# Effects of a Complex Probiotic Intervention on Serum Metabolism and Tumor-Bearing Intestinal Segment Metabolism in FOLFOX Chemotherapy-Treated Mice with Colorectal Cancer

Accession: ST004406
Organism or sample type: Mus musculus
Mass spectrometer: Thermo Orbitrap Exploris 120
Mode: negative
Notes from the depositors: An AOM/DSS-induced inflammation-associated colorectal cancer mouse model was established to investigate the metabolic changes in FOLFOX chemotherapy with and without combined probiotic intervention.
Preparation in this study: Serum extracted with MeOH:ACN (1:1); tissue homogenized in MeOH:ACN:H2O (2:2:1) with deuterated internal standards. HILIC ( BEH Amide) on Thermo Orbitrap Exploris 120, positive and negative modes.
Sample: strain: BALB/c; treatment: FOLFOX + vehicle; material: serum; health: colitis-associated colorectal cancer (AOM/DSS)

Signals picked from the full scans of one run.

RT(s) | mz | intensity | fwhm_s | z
75 | 621.997 | 1.3e5 | 7 | -
75 | 106.922 | 1.3e5 | 30 | -
75 | 692.002 | 1.3e5 | 7 | -
75 | 588.659 | 1.3e5 | 12 | -
75 | 982.338 | 1.2e5 | 22 | -
75 | 764.669 | 1.2e5 | 7 | -
75 | 357.980 | 1.1e5 | 7 | -
75 | 920.003 | 1.1e5 | 4 | -
75 | 1047.352 | 1.0e5 | 7 | -
75 | 461.990 | 1.0e5 | 7 | -
75 | 199.969 | 1.0e5 | 5 | -
76 | 730.000 | 3.5e5 | 28 | -
76 | 891.505 | 2.1e5 | 28 | -
76 | 93.735 | 2.0e5 | 15 | -
76 | 1157.020 | 1.6e5 | 19 | -
76 | 766.666 | 1.6e5 | 19 | -
76 | 931.005 | 1.4e5 | 7 | -
76 | 167.833 | 1.3e5 | 10 | -
76 | 902.572 | 1.0e5 | 6 | -
77 | 89.969 | 3.3e5 | 30 | -
77 | 783.669 | 3.1e5 | 24 | 3
77 | 801.337 | 2.7e5 | 29 | -
77 | 1015.010 | 2.0e5 | 29 | 3
77 | 551.992 | 1.7e5 | 19 | -
77 | 606.992 | 1.7e5 | 18 | -
77 | 1076.016 | 1.7e5 | 16 | -
77 | 730.666 | 1.6e5 | 13 | -
77 | 460.991 | 1.4e5 | 6 | -
77 | 587.993 | 1.2e5 | 12 | -
77 | 550.660 | 1.1e5 | 10 | -
77 | 93.846 | 9.8e4 | 3 | -
77 | 962.342 | 9.4e4 | 7 | -
77 | 840.000 | 6.3e5 | 30 | -
77 | 875.336 | 2.4e5 | 29 | -
77 | 659.996 | 2.0e5 | 28 | -
77 | 157.027 | 1.7e5 | 5 | -
77 | 623.994 | 1.5e5 | 19 | -
77 | 932.004 | 1.5e5 | 7 | -
77 | 623.328 | 1.2e5 | 13 | -
77 | 661.327 | 1.0e5 | 6 | -
78 | 257.077 | 8.1e5 | 5 | -
78 | 903.758 | 2.2e5 | 27 | -
78 | 1015.677 | 1.8e5 | 30 | -
78 | 295.050 | 1.6e5 | 4 | -
78 | 1017.673 | 1.5e5 | 23 | -
78 | 1106.513 | 1.4e5 | 19 | -
78 | 1009.267 | 1.4e5 | 6 | -
78 | 121.944 | 9.7e4 | 11 | -
79 | 293.053 | 5.4e5 | 5 | -
79 | 1052.678 | 5.3e5 | 30 | 1
79 | 766.002 | 2.2e5 | 21 | -
79 | 837.751 | 1.6e5 | 15 | -
79 | 941.012 | 1.5e5 | 7 | -
79 | 675.666 | 1.5e5 | 5 | -
79 | 517.323 | 1.5e5 | 25 | -
79 | 657.998 | 1.4e5 | 13 | -
79 | 876.667 | 1.0e5 | 7 | -
79 | 1051.680 | 1.9e5 | 29 | -
79 | 182.949 | 1.1e5 | 9 | -
80 | 1052.012 | 7.7e5 | 30 | -
80 | 1010.263 | 2.2e5 | 27 | -
80 | 292.069 | 2.2e5 | 7 | -
80 | 514.283 | 1.4e5 | 7 | -
80 | 1143.270 | 1.4e5 | 5 | -
80 | 942.262 | 1.2e5 | 5 | -
81 | 551.327 | 1.6e5 | 28 | -
81 | 1081.011 | 1.5e5 | 14 | -
81 | 1078.264 | 1.3e5 | 21 | 1
81 | 1093.267 | 1.1e5 | 5 | -
82 | 1051.013 | 4.0e5 | 23 | -
82 | 1033.013 | 3.3e5 | 29 | -
82 | 840.662 | 2.8e5 | 17 | -
82 | 838.254 | 1.4e5 | 10 | -
82 | 1145.765 | 1.4e5 | 15 | -
82 | 1186.517 | 1.2e5 | 9 | -
82 | 216.017 | 9.5e4 | 5 | -
83 | 231.045 | 2.3e5 | 8 | -
83 | 1024.511 | 1.0e5 | 5 | -
83 | 1169.772 | 9.9e4 | 5 | -
83 | 695.662 | 9.3e4 | 7 | -
83 | 229.047 | 6.8e5 | 8 | -
83 | 1033.679 | 3.1e5 | 29 | -
83 | 782.005 | 1.4e5 | 8 | 2
83 | 947.337 | 1.3e5 | 11 | -
83 | 1075.016 | 1.0e5 | 4 | -
83 | 624.660 | 9.5e4 | 6 | -
84 | 905.256 | 2.2e5 | 25 | -
84 | 1019.005 | 1.1e5 | 11 | -
84 | 201.034 | 8.5e4 | 4 | -
85 | 931.757 | 3.3e5 | 27 | 2
85 | 1106.014 | 2.9e5 | 27 | -
85 | 1171.268 | 2.0e5 | 29 | -
85 | 933.255 | 1.8e5 | 21 | -
85 | 764.670 | 1.4e5 | 5 | -
85 | 1078.764 | 1.3e5 | 7 | -
85 | 1018.338 | 1.2e5 | 9 | -
85 | 852.659 | 1.0e5 | 9 | -
85 | 1048.684 | 3.0e5 | 28 | -
85 | 785.999 | 2.1e5 | 29 | 2
85 | 729.001 | 1.8e5 | 15 | -
85 | 1065.761 | 1.6e5 | 17 | -
86 | 1143.768 | 1.6e5 | 15 | -
86 | 678.328 | 1.2e5 | 19 | -
86 | 918.753 | 9.6e4 | 5 | -
87 | 943.011 | 6.0e5 | 28 | -
87 | 1107.012 | 2.4e5 | 28 | -
87 | 1171.769 | 2.0e5 | 29 | -
87 | 1031.016 | 2.0e5 | 27 | -
87 | 518.278 | 1.9e5 | 7 | -
87 | 1013.758 | 1.5e5 | 15 | -
87 | 933.753 | 1.4e5 | 15 | -
87 | 804.665 | 1.2e5 | 7 | -
87 | 839.666 | 1.1e5 | 7 | -
87 | 520.274 | 1.1e5 | 6 | -
87 | 979.345 | 4.7e5 | 29 | -
87 | 837.505 | 4.5e5 | 27 | -
87 | 730.499 | 2.3e5 | 28 | -
87 | 791.570 | 2.2e5 | 7 | -
87 | 941.512 | 2.1e5 | 28 | -
87 | 948.503 | 2.1e5 | 16 | -
87 | 790.569 | 1.4e5 | 11 | -
87 | 1047.353 | 1.1e5 | 9 | -
87 | 779.581 | 9.8e4 | 3 | -
88 | 496.295 | 7.1e5 | 8 | 1
88 | 809.534 | 5.8e5 | 11 | 1
88 | 1014.681 | 4.3e5 | 28 | -
88 | 1104.516 | 2.5e5 | 17 | -
88 | 906.254 | 1.6e5 | 13 | -
88 | 1186.019 | 1.4e5 | 25 | 1
88 | 1013.011 | 1.4e5 | 15 | 3
88 | 1049.515 | 1.1e5 | 7 | -
89 | 837.566 | 1.0e6 | 11 | 1
89 | 981.342 | 5.2e5 | 28 | -
89 | 1016.011 | 5.0e5 | 29 | -
89 | 1049.350 | 3.8e5 | 29 | -
89 | 460.318 | 3.7e5 | 9 | 1
89 | 978.013 | 3.5e5 | 29 | 1
89 | 899.554 | 3.4e5 | 13 | -
89 | 1077.515 | 2.9e5 | 28 | -
89 | 1032.347 | 2.9e5 | 28 | -
89 | 943.260 | 2.6e5 | 16 | 2
89 | 891.006 | 2.5e5 | 28 | -
89 | 904.257 | 2.4e5 | 29 | -
89 | 1107.511 | 1.4e5 | 5 | -
89 | 897.539 | 1.4e5 | 10 | -
89 | 1132.516 | 1.4e5 | 17 | -
89 | 1091.764 | 1.3e5 | 18 | -
89 | 902.557 | 1.3e5 | 9 | -
89 | 932.006 | 1.2e5 | 5 | -
89 | 945.008 | 8.3e5 | 29 | -
89 | 1050.681 | 5.7e5 | 30 | -
89 | 942.012 | 4.4e5 | 29 | -
89 | 918.008 | 2.5e5 | 28 | -
89 | 865.596 | 2.5e5 | 9 | 1
89 | 919.005 | 2.4e5 | 27 | 1
89 | 767.332 | 1.9e5 | 28 | -
89 | 785.500 | 1.7e5 | 17 | -
89 | 678.994 | 1.1e5 | 8 | -
89 | 949.000 | 1.1e5 | 19 | -
89 | 1160.516 | 1.0e5 | 3 | -
89 | 85.063 | 9.7e4 | 5 | -
90 | 980.010 | 5.3e5 | 29 | -
90 | 839.001 | 5.1e5 | 29 | -
90 | 1012.684 | 2.3e5 | 22 | -
90 | 981.674 | 2.2e5 | 16 | -
90 | 786.997 | 2.1e5 | 27 | -
90 | 928.339 | 2.1e5 | 28 | -
90 | 1064.763 | 2.0e5 | 18 | -
90 | 1160.016 | 1.7e5 | 24 | -
90 | 1185.019 | 1.7e5 | 14 | -
90 | 1081.507 | 1.5e5 | 12 | -
90 | 1090.269 | 1.5e5 | 13 | 2
90 | 1063.765 | 1.4e5 | 12 | -
90 | 1011.012 | 1.2e5 | 13 | -
91 | 999.638 | 4.1e5 | 5 | 1
91 | 1078.014 | 3.3e5 | 27 | -
91 | 1052.345 | 2.6e5 | 28 | -
91 | 803.999 | 1.9e5 | 28 | -
91 | 220.031 | 1.8e5 | 6 | -
91 | 1158.518 | 1.7e5 | 27 | -
91 | 942.262 | 1.6e5 | 13 | -
91 | 916.010 | 1.4e5 | 27 | -
91 | 839.255 | 1.4e5 | 6 | -
91 | 1014.346 | 1.4e5 | 16 | -
91 | 870.009 | 1.2e5 | 5 | -
91 | 550.660 | 1.1e5 | 7 | -
91 | 158.033 | 1.9e6 | 5 | -
91 | 140.010 | 1.3e6 | 5 | -
91 | 982.673 | 3.6e5 | 28 | -
91 | 1005.684 | 2.9e5 | 5 | 1
91 | 351.056 | 2.4e5 | 3 | -
91 | 905.754 | 2.3e5 | 22 | -
91 | 730.664 | 2.0e5 | 9 | -
91 | 194.010 | 1.4e5 | 4 | -
92 | 1050.015 | 6.4e5 | 30 | -
92 | 1144.769 | 2.5e5 | 10 | -
92 | 1013.260 | 2.2e5 | 23 | -
92 | 934.254 | 1.8e5 | 13 | -
92 | 1143.272 | 1.7e5 | 9 | -
92 | 931.508 | 1.7e5 | 18 | -
